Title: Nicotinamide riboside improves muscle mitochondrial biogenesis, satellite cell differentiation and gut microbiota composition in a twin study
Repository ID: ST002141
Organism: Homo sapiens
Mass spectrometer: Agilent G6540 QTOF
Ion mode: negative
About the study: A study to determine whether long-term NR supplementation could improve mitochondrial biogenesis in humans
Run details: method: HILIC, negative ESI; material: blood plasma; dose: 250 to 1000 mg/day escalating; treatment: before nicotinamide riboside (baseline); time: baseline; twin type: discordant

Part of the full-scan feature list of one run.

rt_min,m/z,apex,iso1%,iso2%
12.18,957.002,1.5e3,-,-
12.19,881.000,1.6e3,-,-
12.20,608.987,1.7e3,-,-
12.20,216.992,1.2e3,-,-
12.21,291.006,1.8e3,-,-
12.22,706.994,1.6e3,-,-
12.23,290.990,2.1e3,-,-
12.23,1081.003,1.2e3,-,-
12.23,1037.000,1.1e3,-,-
12.25,306.992,2.0e3,-,-
12.26,336.987,1.9e3,-,-
12.26,328.991,1.8e3,-,-
12.28,247.000,2.1e3,-,-
12.28,815.001,2.0e3,-,-
12.28,330.993,1.7e3,-,-
12.28,860.996,1.5e3,-,-
12.28,1101.006,1.2e3,-,-
12.29,306.997,2.0e3,-,-
12.29,272.997,2.0e3,-,-
12.29,248.994,1.3e3,-,-
12.31,92.007,1.3e3,-,-
12.33,834.994,1.3e3,-,-
12.34,510.998,2.1e3,-,-
12.34,280.985,2.1e3,-,-
12.34,266.991,1.7e3,-,-
12.35,236.984,2.0e3,-,-
12.35,921.003,1.8e3,-,-
12.35,362.994,1.7e3,-,-
12.35,871.009,1.5e3,-,-
12.36,352.986,2.0e3,-,-
12.38,260.992,1.2e3,-,-
12.40,1015.002,1.3e3,-,-
12.42,246.989,1.8e3,-,-
12.43,989.007,1.2e3,-,-
12.44,252.986,1.6e3,-,-
12.44,968.993,1.2e3,-,-
12.45,290.987,1.5e3,-,-
12.46,663.003,1.8e3,-,-
